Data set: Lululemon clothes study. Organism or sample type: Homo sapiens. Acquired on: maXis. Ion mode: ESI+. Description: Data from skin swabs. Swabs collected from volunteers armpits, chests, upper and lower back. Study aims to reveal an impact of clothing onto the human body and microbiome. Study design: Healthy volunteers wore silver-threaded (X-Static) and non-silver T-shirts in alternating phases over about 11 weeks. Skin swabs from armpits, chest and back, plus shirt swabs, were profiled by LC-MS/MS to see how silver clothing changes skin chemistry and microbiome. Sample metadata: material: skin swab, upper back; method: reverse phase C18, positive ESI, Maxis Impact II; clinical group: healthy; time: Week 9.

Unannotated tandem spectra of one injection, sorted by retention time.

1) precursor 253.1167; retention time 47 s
ms2 = [(121.0364, 11), (122.0222, 8), (138.0894, 11), (139.0543, 21), (153.0265, 8), (154.9863, 9), (195.9723, 8), (197.1309, 10), (213.9263, 8), (234.0575, 8), (235.1029, 10), (236.0910, 10), (236.1369, 17), (253.1169, 100)]

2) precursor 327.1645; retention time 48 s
ms2 = [(89.0562, 25), (110.0724, 26), (120.0655, 22), (156.0759, 84), (166.0792, 26), (176.0752, 26), (183.0775, 22), (184.0785, 21), (204.1346, 27), (250.0771, 23), (264.1193, 22), (291.1755, 23), (311.0922, 22), (327.1649, 100)]

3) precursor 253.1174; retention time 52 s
ms2 = [(117.0906, 22), (139.0296, 30), (139.0556, 17), (139.0766, 23), (165.0955, 24), (176.0729, 19), (177.0658, 23), (194.0564, 21), (209.0266, 18), (227.0818, 19), (237.0838, 18), (238.1183, 20), (240.1447, 24), (253.1168, 100)]

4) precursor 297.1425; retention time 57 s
ms2 = [(124.0701, 22), (136.0263, 23), (141.0918, 23), (165.0545, 19), (169.0466, 18), (178.1321, 18), (234.1106, 19), (236.1709, 19), (237.0972, 20), (274.9214, 25), (279.1676, 22), (281.1046, 20), (295.1290, 18), (297.1449, 100)]

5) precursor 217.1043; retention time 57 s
ms2 = [(111.0820, 15), (120.0811, 22), (124.0812, 22), (125.0592, 19), (127.0357, 15), (145.0819, 16), (169.0181, 16), (170.0427, 19), (174.0257, 26), (174.1045, 19), (176.0790, 15), (183.1072, 45), (185.0908, 16), (217.1047, 100)]

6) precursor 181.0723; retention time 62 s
ms2 = [(96.0792, 25), (113.9654, 30), (127.8381, 13), (129.0999, 25), (153.0956, 18), (157.9733, 21), (159.9724, 27), (165.0492, 25), (165.0968, 30), (171.8622, 5), (181.0747, 100)]

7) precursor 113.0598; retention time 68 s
ms2 = [(85.0670, 34), (97.0636, 34), (113.0616, 100)]

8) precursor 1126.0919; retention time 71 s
ms2 = [(144.0833, 4), (146.0357, 4), (188.0725, 46), (189.0768, 12), (193.1088, 4), (204.7700, 5), (205.0982, 100), (206.0999, 17), (298.1292, 4), (654.0710, 6), (715.7157, 4), (789.9924, 4), (922.0151, 27), (923.0145, 7)]

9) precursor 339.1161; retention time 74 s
ms2 = [(127.0759, 21), (159.0714, 27), (182.0927, 21), (188.0721, 28), (205.0975, 100), (209.1077, 25), (263.1074, 24), (265.1497, 26), (276.1077, 27), (276.1487, 23), (297.0363, 25), (323.1961, 25), (337.1079, 53), (339.1190, 56)]

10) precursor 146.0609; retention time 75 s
ms2 = [(80.9415, 22), (89.9399, 26), (118.0643, 33), (131.0691, 31), (146.0622, 100)]

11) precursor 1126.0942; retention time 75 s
ms2 = [(144.0808, 4), (146.0568, 4), (188.0715, 51), (189.0782, 5), (205.0321, 5), (205.0980, 100), (206.0982, 12), (508.5906, 5), (565.9427, 4), (677.9696, 5), (921.7834, 3), (922.0076, 29), (923.0168, 9), (924.0177, 4)]

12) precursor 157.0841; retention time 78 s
ms2 = [(98.0706, 17), (99.0453, 25), (110.0745, 10), (117.0580, 21), (130.0632, 18), (157.0815, 100)]

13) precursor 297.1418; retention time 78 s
ms2 = [(101.0572, 16), (103.0549, 19), (110.0745, 23), (116.0969, 22), (139.0505, 22), (157.1133, 17), (173.0992, 17), (183.0951, 24), (192.1107, 21), (210.1016, 22), (237.1018, 24), (279.1338, 22), (295.1297, 26), (297.1417, 100)]

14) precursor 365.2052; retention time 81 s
ms2 = [(115.1206, 6), (137.0431, 6), (144.0809, 5), (147.0578, 6), (160.0999, 5), (167.0704, 10), (168.0847, 6), (183.1075, 6), (188.0710, 90), (189.0787, 14), (205.0978, 100), (206.0988, 17), (247.1072, 6), (305.1119, 7)]

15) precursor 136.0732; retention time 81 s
ms2 = [(95.0513, 14), (136.0736, 100)]

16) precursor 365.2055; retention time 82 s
ms2 = [(126.0543, 11), (146.0597, 17), (159.0905, 15), (175.0780, 14), (188.0352, 12), (188.0701, 100), (189.0720, 28), (200.1962, 13), (205.0980, 98), (206.1023, 13), (206.1343, 10), (253.1384, 11), (346.1545, 10), (363.1175, 11)]

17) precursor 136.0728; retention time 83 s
ms2 = [(119.0836, 16), (136.0745, 100)]

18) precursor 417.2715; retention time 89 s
ms2 = [(102.0447, 15), (200.1258, 20), (211.1059, 14), (215.1370, 16), (225.1173, 13), (229.1149, 13), (243.1319, 17), (246.0814, 15), (268.1711, 13), (270.1150, 16), (297.1155, 15), (304.1832, 15), (401.2076, 13), (417.2725, 100)]

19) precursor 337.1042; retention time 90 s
ms2 = [(97.0420, 47), (115.0074, 39), (145.0481, 42), (159.0941, 42), (179.0688, 39), (183.0992, 53), (184.0733, 50), (193.1003, 44), (197.0108, 44), (206.0910, 84), (223.1014, 40), (231.1055, 40), (318.3171, 50), (337.1006, 100)]

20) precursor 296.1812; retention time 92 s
ms2 = [(105.0682, 19), (116.0712, 22), (121.0430, 25), (139.0200, 15), (140.0810, 22), (166.0872, 51), (183.0973, 100), (184.1001, 34), (197.1533, 17), (237.0344, 17), (257.2612, 20), (260.1343, 25), (277.1123, 25), (278.1233, 28)]

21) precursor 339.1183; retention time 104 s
ms2 = [(110.0768, 13), (121.0396, 14), (158.1111, 19), (181.0818, 18), (183.0972, 18), (252.0403, 13), (279.1343, 13), (284.0199, 12), (293.0789, 17), (302.1104, 14), (321.1112, 19), (323.1178, 13), (337.1114, 21), (339.1202, 100)]

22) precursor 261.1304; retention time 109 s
ms2 = [(167.1126, 8), (170.0659, 6), (172.0973, 7), (188.0720, 7), (199.1296, 14), (213.1349, 7), (214.1478, 7), (224.1322, 7), (227.0935, 7), (232.0844, 7), (233.0806, 8), (236.9609, 6), (244.1264, 6), (261.1331, 100)]

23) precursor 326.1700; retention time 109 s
ms2 = [(95.0585, 20), (101.0653, 18), (112.0621, 14), (120.0787, 24), (129.1067, 20), (136.0749, 15), (167.0714, 15), (176.0833, 15), (183.0750, 14), (219.1248, 17), (221.1636, 19), (270.0134, 16), (307.1465, 15), (326.1700, 100)]

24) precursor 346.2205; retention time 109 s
ms2 = [(87.1088, 21), (102.0583, 21), (116.0777, 20), (136.0749, 21), (159.0765, 25), (175.0884, 20), (175.1187, 18), (184.1679, 24), (190.0709, 29), (211.1422, 22), (228.1317, 20), (242.0988, 26), (330.1549, 26), (346.2214, 100)]

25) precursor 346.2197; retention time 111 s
ms2 = [(106.0359, 16), (123.1148, 16), (131.1101, 16), (134.0521, 17), (142.0584, 16), (175.1181, 16), (182.0793, 21), (204.0778, 22), (210.0064, 19), (229.1780, 17), (271.1008, 17), (282.9934, 19), (286.2119, 18), (346.2204, 100)]

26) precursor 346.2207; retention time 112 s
ms2 = [(76.0390, 16), (102.0898, 17), (114.0568, 17), (123.1136, 16), (159.0705, 17), (175.1168, 23), (181.0864, 15), (185.1015, 15), (229.1147, 22), (232.1087, 13), (313.1155, 15), (328.1846, 15), (329.0691, 14), (346.2223, 100)]

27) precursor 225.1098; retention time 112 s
ms2 = [(100.1165, 47), (121.0365, 16), (121.0978, 15), (127.1119, 20), (136.0842, 19), (143.9732, 16), (147.1109, 18), (149.0909, 17), (165.0640, 17), (167.1085, 19), (207.0760, 21), (207.1362, 18), (209.1560, 19), (225.1095, 100)]

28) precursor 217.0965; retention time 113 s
ms2 = [(97.0675, 25), (120.0831, 25), (144.0605, 45), (144.0806, 100), (145.0861, 37), (154.0951, 29), (165.0569, 24), (171.1033, 23), (173.1124, 32), (174.1121, 23), (181.0971, 31), (181.1212, 24), (183.1036, 56), (201.1101, 29)]

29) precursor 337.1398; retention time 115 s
ms2 = [(86.0938, 98), (99.0374, 52), (107.0369, 51), (111.0566, 44), (201.1240, 90), (221.0953, 44), (249.1458, 44), (265.0782, 60), (293.1703, 46), (301.1172, 48), (312.6748, 46), (320.1456, 49), (320.1848, 48), (337.1421, 100)]

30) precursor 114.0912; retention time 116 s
ms2 = [(97.0656, 13), (114.0920, 100)]

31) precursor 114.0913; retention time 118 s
ms2 = [(96.0812, 17), (114.0920, 100)]

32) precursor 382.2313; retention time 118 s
ms2 = [(95.0455, 18), (131.0852, 16), (156.0828, 17), (159.0817, 21), (183.1004, 22), (195.0872, 17), (206.1087, 24), (223.0916, 31), (334.8129, 19), (336.2267, 20), (365.2255, 26), (365.6951, 20), (380.2162, 22), (382.2352, 100)]

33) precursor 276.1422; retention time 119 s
ms2 = [(116.0331, 81), (129.1021, 23), (153.0955, 26), (156.0916, 22), (159.0956, 19), (162.0413, 98), (184.0775, 23), (188.0681, 28), (202.0860, 22), (229.0604, 22), (230.1310, 34), (237.2368, 21), (257.1481, 57), (276.1395, 100)]

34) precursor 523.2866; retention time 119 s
ms2 = [(102.0949, 20), (184.0833, 24), (221.1073, 21), (226.1560, 41), (227.1555, 19), (325.1252, 20), (345.0046, 19), (430.7151, 21), (485.3603, 34), (486.3577, 28), (516.7609, 22), (520.7298, 22), (521.2865, 23), (523.2908, 100)]

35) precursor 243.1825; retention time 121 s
ms2 = [(81.0706, 5), (102.0920, 100), (103.0958, 6), (123.1168, 40), (124.1188, 4), (128.1088, 6), (137.1013, 5), (181.0864, 5), (183.1062, 6), (184.0994, 5), (193.0643, 4), (207.0989, 7), (225.1160, 5), (243.1833, 97)]

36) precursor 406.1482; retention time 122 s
ms2 = [(104.0717, 22), (139.0427, 12), (144.0999, 12), (148.1198, 10), (151.0376, 25), (176.9379, 10), (223.1008, 11), (303.0855, 100), (304.0903, 21), (312.1577, 10), (362.1238, 10), (367.3152, 11), (403.8684, 10), (406.1516, 11)]

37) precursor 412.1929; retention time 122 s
ms2 = [(156.0760, 18), (206.0742, 13), (212.0927, 24), (213.1061, 25), (223.0934, 100), (224.0968, 17), (225.1102, 29), (226.1131, 11), (281.1539, 11), (345.6783, 12), (348.0743, 16), (354.1006, 11), (409.6763, 14), (410.1935, 14)]

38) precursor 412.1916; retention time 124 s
ms2 = [(128.0071, 27), (161.0701, 24), (187.0330, 29), (189.0648, 24), (212.0830, 25), (213.1071, 33), (223.0954, 100), (225.0736, 53), (225.1070, 40), (253.0814, 24), (274.0602, 27), (306.1346, 26), (362.9734, 31), (393.0444, 26)]

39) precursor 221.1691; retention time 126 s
ms2 = [(102.0908, 100), (123.1146, 46), (139.0838, 32), (140.1485, 33), (150.1338, 44), (167.0512, 33), (167.0711, 81), (167.1091, 87), (175.0572, 51), (177.0576, 60), (183.0969, 36), (184.9745, 46), (212.1103, 44), (221.1715, 100)]

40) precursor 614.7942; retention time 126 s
ms2 = [(136.0822, 31), (181.0439, 32), (240.1357, 42), (257.1596, 29), (274.1331, 33), (344.1958, 39), (357.2185, 32), (431.6831, 29), (462.2151, 29), (553.7634, 29), (554.9216, 29), (597.7658, 30), (600.3247, 40), (614.7970, 100)]

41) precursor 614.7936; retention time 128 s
ms2 = [(162.0444, 13), (185.0921, 13), (245.0800, 13), (252.0940, 15), (263.0855, 13), (279.1479, 13), (293.1371, 14), (350.1811, 13), (357.2098, 18), (367.6595, 17), (495.2340, 13), (503.9271, 16), (612.9499, 17), (614.7973, 100)]

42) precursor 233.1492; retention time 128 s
ms2 = [(101.0635, 18), (107.0887, 23), (121.9125, 15), (132.0448, 28), (146.0479, 18), (154.1252, 23), (159.0995, 15), (171.0750, 20), (171.1037, 25), (172.1301, 16), (188.1106, 16), (215.9824, 19), (217.0461, 16), (233.1481, 100)]

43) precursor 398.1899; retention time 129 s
ms2 = [(104.1152, 16), (121.0410, 16), (130.1021, 14), (140.0671, 15), (286.1855, 18), (297.1467, 16), (319.1552, 21), (338.1654, 25), (354.1648, 16), (356.2141, 14), (368.2094, 15), (378.1190, 16), (379.1913, 25), (398.1920, 100)]

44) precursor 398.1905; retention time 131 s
ms2 = [(121.0367, 45), (124.0858, 24), (147.1063, 25), (166.0617, 36), (172.0689, 24), (240.1233, 21), (272.0302, 22), (337.1767, 42), (352.1854, 33), (358.1638, 22), (379.1844, 34), (394.9581, 28), (396.1759, 38), (398.1920, 100)]

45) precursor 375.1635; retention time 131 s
ms2 = [(97.0638, 21), (110.0706, 35), (111.0737, 19), (120.0703, 23), (156.0745, 39), (175.0282, 22), (175.0703, 23), (181.0488, 43), (272.1024, 30), (286.0947, 19), (289.7509, 25), (314.1354, 24), (342.1741, 23), (375.1669, 100)]

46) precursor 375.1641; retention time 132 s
ms2 = [(110.0694, 36), (137.0618, 20), (156.0764, 53), (158.0435, 23), (165.1108, 21), (189.0922, 21), (213.1089, 20), (217.1038, 22), (224.1439, 24), (243.1319, 22), (247.1323, 21), (261.1217, 21), (373.1797, 26), (375.1659, 100)]

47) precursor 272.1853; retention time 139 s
ms2 = [(85.0615, 9), (123.1157, 9), (127.1118, 9), (128.0746, 8), (153.0536, 8), (153.0941, 8), (177.0915, 8), (183.1072, 8), (196.0949, 9), (203.0833, 10), (205.2031, 8), (248.0219, 8), (254.2452, 8), (272.1839, 100)]

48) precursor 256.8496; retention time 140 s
ms2 = [(95.0882, 26), (102.0903, 100), (103.0934, 16), (109.0656, 17), (123.1180, 45), (142.0869, 15), (151.0352, 17), (165.0914, 29), (166.1845, 20), (183.0992, 24), (193.1295, 25), (202.1093, 45), (239.1260, 47), (256.8483, 30)]

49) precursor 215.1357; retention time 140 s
ms2 = [(97.1067, 100), (99.0434, 90), (110.0976, 49), (111.0819, 66), (137.0943, 81), (139.0740, 68), (155.1095, 76), (156.1239, 100), (157.0984, 68), (171.0695, 71), (179.1034, 71), (181.1882, 51), (197.1254, 59), (199.0622, 68)]

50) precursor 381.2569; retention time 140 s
ms2 = [(115.0992, 19), (120.0801, 17), (133.0888, 18), (139.0486, 17), (143.1206, 17), (170.0629, 18), (187.1488, 22), (237.1019, 17), (253.0844, 17), (279.1473, 22), (323.1490, 22), (323.1584, 19), (361.1398, 29), (381.2594, 100)]

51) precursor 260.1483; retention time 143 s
ms2 = [(95.0533, 22), (97.0636, 20), (100.0400, 22), (119.0488, 21), (121.1078, 22), (130.1156, 22), (141.0776, 22), (146.0447, 100), (147.0457, 20), (165.0876, 19), (214.1394, 48), (214.1574, 22), (244.1439, 30), (245.1388, 24)]

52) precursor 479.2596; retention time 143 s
ms2 = [(177.0201, 10), (227.0937, 9), (231.0693, 10), (232.1604, 10), (235.1052, 9), (241.1394, 17), (251.1244, 100), (252.1293, 12), (261.1313, 9), (297.1548, 19), (301.0892, 9), (417.2157, 10), (455.2279, 11), (455.7082, 9)]

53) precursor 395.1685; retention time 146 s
ms2 = [(139.0494, 16), (165.1285, 12), (177.0995, 14), (209.0779, 100), (210.0796, 18), (211.0640, 17), (226.0832, 12), (265.1351, 12), (317.1573, 15), (335.1671, 13), (374.7144, 16), (380.8961, 12), (393.1530, 15), (393.2036, 13)]

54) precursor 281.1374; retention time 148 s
ms2 = [(120.0809, 25), (132.1017, 29), (138.0520, 29), (140.0562, 28), (142.0988, 25), (160.1030, 25), (176.1018, 25), (200.0750, 26), (239.1301, 24), (261.1279, 24), (263.1361, 26), (265.1431, 38), (275.1787, 42), (281.1390, 100)]

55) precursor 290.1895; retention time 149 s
ms2 = [(102.0925, 50), (123.1187, 38), (130.0520, 35), (140.0481, 34), (145.0474, 34), (177.0015, 30), (202.1088, 100), (243.1659, 29), (243.1970, 30), (254.1342, 29), (264.1164, 35), (272.1480, 29), (272.1826, 27), (290.1879, 34)]

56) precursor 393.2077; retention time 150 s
ms2 = [(86.0978, 21), (99.0436, 22), (114.0483, 24), (151.0401, 25), (151.0768, 20), (207.0760, 20), (223.0751, 22), (230.1106, 21), (263.1496, 20), (265.1239, 27), (273.1015, 23), (364.1998, 27), (391.1954, 46), (393.2102, 100)]

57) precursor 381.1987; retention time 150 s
ms2 = [(86.0988, 25), (139.0506, 25), (176.9591, 21), (265.2763, 21), (272.1611, 22), (307.1326, 21), (314.2231, 25), (323.1569, 38), (345.1927, 25), (361.1399, 32), (363.1992, 43), (365.2038, 23), (379.1540, 29), (381.2043, 100)]

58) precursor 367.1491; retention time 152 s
ms2 = [(99.0811, 16), (121.0409, 25), (176.0807, 17), (201.1252, 23), (208.0602, 21), (221.0897, 20), (295.1552, 16), (304.1699, 23), (305.1049, 16), (305.1571, 25), (349.1372, 43), (350.1545, 16), (365.1562, 23), (367.1492, 100)]

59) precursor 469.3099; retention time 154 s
ms2 = [(129.0864, 16), (140.1070, 15), (177.1022, 16), (181.1214, 15), (187.1446, 20), (199.0876, 16), (227.0306, 19), (267.1563, 23), (286.1852, 18), (289.1576, 20), (430.8469, 20), (454.2645, 17), (467.2390, 18), (469.3111, 100)]

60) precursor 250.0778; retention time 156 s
ms2 = [(98.9761, 81), (121.0343, 71), (151.0940, 71), (153.0377, 64), (154.1199, 76), (161.0923, 69), (163.1105, 71), (184.0328, 79), (191.1095, 69), (211.0930, 79), (233.1262, 100), (238.1211, 93), (247.0695, 90), (250.0763, 76)]

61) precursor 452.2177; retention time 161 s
ms2 = [(142.0277, 16), (156.0737, 14), (227.0968, 17), (242.1176, 20), (265.1430, 21), (266.1418, 18), (267.1525, 30), (291.1353, 14), (363.1524, 17), (364.1924, 15), (406.2178, 20), (433.2318, 23), (450.2407, 17), (452.2186, 100)]

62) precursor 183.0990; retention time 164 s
ms2 = [(95.0513, 20), (125.0569, 15), (136.0773, 18), (141.0160, 10), (155.1080, 17), (165.0876, 11), (166.1025, 19), (183.0989, 100)]

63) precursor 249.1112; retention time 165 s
ms2 = [(94.0656, 11), (115.0544, 10), (131.0809, 10), (168.0769, 11), (177.0916, 11), (187.0781, 17), (188.1485, 12), (199.0617, 10), (204.0758, 18), (212.0999, 11), (221.0978, 10), (231.1290, 14), (233.1078, 10), (249.1115, 100)]

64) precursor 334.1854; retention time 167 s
ms2 = [(105.0254, 5), (113.0602, 10), (116.0698, 9), (120.0592, 4), (120.0832, 4), (122.0509, 4), (123.1147, 4), (159.0590, 4), (184.1410, 4), (189.1168, 4), (222.0858, 4), (297.1361, 4), (298.2081, 4), (334.1862, 100)]

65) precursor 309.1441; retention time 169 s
ms2 = [(109.1009, 5), (139.0519, 11), (147.1132, 5), (192.0914, 5), (195.1423, 5), (219.1394, 5), (232.1328, 6), (246.0967, 5), (266.1688, 6), (291.1926, 5), (292.1208, 5), (294.1464, 5), (307.1546, 8), (309.1436, 100)]

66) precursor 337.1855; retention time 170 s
ms2 = [(120.0874, 22), (156.1403, 55), (157.1208, 28), (177.0676, 35), (182.0872, 24), (189.0590, 23), (199.1407, 31), (240.1288, 22), (252.0777, 22), (284.1637, 24), (321.1640, 29), (322.0120, 27), (335.1456, 36), (337.1871, 100)]

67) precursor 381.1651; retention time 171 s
ms2 = [(121.0399, 16), (184.0194, 12), (215.1487, 9), (237.1143, 9), (251.1115, 9), (301.1545, 13), (302.1622, 10), (325.1613, 10), (345.1520, 12), (346.1488, 14), (363.1552, 44), (364.1550, 12), (379.1818, 19), (381.1664, 100)]

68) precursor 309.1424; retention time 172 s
ms2 = [(93.0467, 19), (99.0435, 22), (121.0431, 19), (125.0922, 19), (135.1288, 21), (139.0506, 25), (173.1325, 22), (191.0635, 22), (193.1723, 18), (235.0917, 18), (262.1330, 22), (275.1591, 19), (307.1503, 41), (309.1463, 100)]

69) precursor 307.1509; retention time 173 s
ms2 = [(123.0805, 22), (123.1203, 24), (136.0657, 28), (151.0965, 23), (181.0511, 48), (184.0627, 20), (198.1391, 21), (202.1170, 24), (245.1919, 22), (263.1982, 23), (265.0398, 20), (287.1479, 21), (289.0290, 21), (307.1517, 100)]

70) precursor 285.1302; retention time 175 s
ms2 = [(85.0691, 18), (99.0436, 15), (121.0651, 15), (123.1172, 14), (183.1104, 15), (203.1377, 14), (209.1449, 14), (240.0461, 15), (249.1569, 16), (254.1188, 14), (265.0855, 17), (267.1585, 22), (283.1503, 14), (285.1308, 100)]

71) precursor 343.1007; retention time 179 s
ms2 = [(105.0701, 15), (133.0655, 40), (137.0603, 100), (163.0750, 87), (175.0772, 17), (181.0482, 38), (182.0545, 14), (262.1491, 14), (263.1010, 16), (295.1289, 63), (309.2093, 20), (327.1565, 43), (341.2025, 23), (343.1009, 14)]

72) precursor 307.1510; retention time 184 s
ms2 = [(93.0684, 8), (97.0284, 8), (132.9525, 8), (171.0698, 11), (209.1160, 9), (216.1784, 9), (222.0831, 10), (259.1081, 11), (260.1541, 11), (263.1037, 19), (289.1391, 11), (291.1070, 18), (291.1378, 17), (307.1515, 100)]

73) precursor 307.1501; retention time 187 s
ms2 = [(113.0213, 5), (135.1149, 6), (138.1246, 5), (139.0459, 6), (148.9912, 5), (167.1049, 6), (194.0895, 5), (197.0471, 6), (204.1149, 7), (208.0860, 6), (213.1378, 6), (288.1924, 5), (305.1373, 5), (307.1501, 100)]

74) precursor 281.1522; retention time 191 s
ms2 = [(114.0718, 57), (129.0977, 58), (133.0649, 55), (138.0638, 50), (147.0844, 45), (151.0770, 55), (156.0420, 67), (174.1255, 85), (187.1148, 58), (192.1000, 48), (225.0546, 45), (234.9544, 55), (262.1590, 57), (263.1300, 100)]

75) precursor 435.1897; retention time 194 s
ms2 = [(107.0494, 14), (108.0551, 5), (109.0678, 5), (133.0632, 12), (139.0513, 22), (157.0860, 5), (195.0925, 5), (199.0988, 6), (217.0780, 5), (231.1329, 5), (233.1132, 5), (417.1878, 5), (420.2563, 5), (435.1908, 100)]

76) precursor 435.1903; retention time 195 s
ms2 = [(107.0512, 22), (139.0527, 12), (181.0510, 14), (211.0672, 17), (221.0306, 13), (233.0800, 38), (246.0909, 14), (321.1162, 12), (321.1591, 12), (336.0932, 13), (344.2102, 12), (419.2011, 13), (433.2220, 23), (435.1923, 100)]

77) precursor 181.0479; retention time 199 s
ms2 = [(97.0696, 21), (111.0484, 26), (137.0618, 26), (142.0277, 34), (147.1255, 32), (153.0292, 11), (156.1291, 25), (164.0582, 19), (165.0699, 21), (171.0645, 27), (181.0512, 100)]

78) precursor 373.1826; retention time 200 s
ms2 = [(97.1029, 11), (141.0540, 9), (165.1108, 10), (176.1364, 12), (197.1340, 10), (204.2261, 10), (209.0411, 10), (216.0700, 11), (224.0699, 12), (229.1331, 11), (281.1008, 11), (301.0729, 12), (341.1063, 23), (373.1830, 100)]

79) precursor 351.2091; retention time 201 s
ms2 = [(124.0813, 9), (135.0803, 9), (151.0746, 11), (168.1081, 9), (199.1300, 10), (207.1107, 10), (242.1146, 9), (242.1580, 10), (262.1011, 9), (317.1729, 10), (333.2005, 19), (349.1819, 13), (349.2090, 10), (351.2120, 100)]

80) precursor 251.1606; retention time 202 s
ms2 = [(119.0858, 22), (123.0805, 18), (138.1246, 14), (153.0612, 17), (165.0851, 12), (177.1632, 11), (191.1075, 25), (207.1077, 11), (212.1389, 22), (215.1399, 16), (216.0845, 11), (229.0395, 14), (230.0835, 15), (251.1614, 100)]

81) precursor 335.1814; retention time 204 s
ms2 = [(117.0991, 21), (130.0702, 22), (137.0687, 19), (155.1055, 21), (165.0544, 32), (181.1240, 23), (200.0750, 21), (233.1901, 23), (245.1699, 22), (317.1899, 31), (318.1911, 19), (319.1598, 21), (333.1604, 20), (335.1859, 100)]

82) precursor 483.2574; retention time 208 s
ms2 = [(103.0409, 63), (140.0670, 67), (144.1382, 69), (208.1205, 63), (210.1278, 69), (211.0728, 67), (215.0903, 63), (239.0871, 73), (267.1577, 100), (325.1488, 75), (332.1487, 88), (445.2234, 85), (481.2525, 100), (483.2548, 79)]

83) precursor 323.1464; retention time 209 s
ms2 = [(151.0695, 11), (164.0733, 12), (177.1022, 14), (187.1527, 12), (199.0566, 12), (205.0777, 12), (209.1531, 14), (254.0802, 12), (259.0083, 14), (289.1888, 11), (306.1213, 11), (306.1548, 15), (307.1948, 12), (323.1446, 100)]

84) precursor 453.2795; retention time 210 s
ms2 = [(89.0638, 24), (143.0714, 25), (173.0915, 35), (195.1424, 24), (239.1086, 24), (267.1023, 31), (267.1544, 27), (333.1603, 25), (353.1119, 24), (417.2138, 26), (451.1663, 32), (451.2237, 49), (451.2660, 88), (453.2810, 100)]

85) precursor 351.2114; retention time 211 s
ms2 = [(87.0476, 23), (97.0657, 18), (105.0663, 17), (149.0960, 22), (171.1016, 17), (189.1142, 22), (192.1056, 19), (321.1806, 18), (325.1867, 18), (342.1076, 21), (343.1877, 18), (349.1926, 24), (349.2312, 26), (351.2162, 100)]

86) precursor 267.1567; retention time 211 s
ms2 = [(133.1040, 19), (134.9322, 14), (161.1228, 15), (172.0766, 15), (191.1435, 15), (213.0887, 15), (231.1513, 15), (232.1030, 16), (233.1691, 16), (249.1495, 14), (249.1858, 13), (250.2194, 16), (251.1306, 13), (267.1549, 100)]

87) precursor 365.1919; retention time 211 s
ms2 = [(113.0617, 64), (121.0629, 66), (123.0408, 82), (151.0296, 76), (164.0736, 68), (167.0732, 68), (219.1399, 66), (232.0392, 76), (254.0964, 74), (267.1613, 100), (331.1972, 80), (346.1084, 76), (357.1091, 66), (365.1927, 90)]

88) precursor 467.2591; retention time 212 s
ms2 = [(182.1307, 30), (202.0973, 28), (249.1464, 67), (251.1275, 28), (252.1353, 28), (267.1593, 32), (322.1450, 28), (409.2111, 36), (429.2469, 36), (449.2144, 42), (449.2515, 46), (449.9537, 29), (465.2449, 69), (467.2649, 100)]

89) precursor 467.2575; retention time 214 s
ms2 = [(110.0733, 17), (130.0657, 14), (247.0866, 19), (248.9074, 15), (251.1230, 17), (278.1901, 24), (305.1328, 17), (341.6692, 15), (413.2460, 24), (449.1343, 17), (449.2665, 15), (451.3231, 16), (465.2647, 66), (467.2614, 100)]

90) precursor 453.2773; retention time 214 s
ms2 = [(95.0863, 15), (167.0665, 16), (181.0464, 21), (201.1301, 14), (205.0836, 16), (217.0810, 14), (256.0906, 14), (267.0927, 14), (336.0932, 14), (379.1379, 15), (435.2744, 14), (451.2333, 47), (451.2642, 76), (453.2822, 100)]

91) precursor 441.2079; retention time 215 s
ms2 = [(125.0970, 50), (145.0435, 30), (161.0621, 33), (163.0318, 28), (183.1021, 32), (186.0756, 28), (225.0780, 33), (233.1548, 40), (267.2100, 29), (279.1176, 28), (294.1401, 34), (388.2131, 36), (439.2377, 44), (441.2126, 100)]
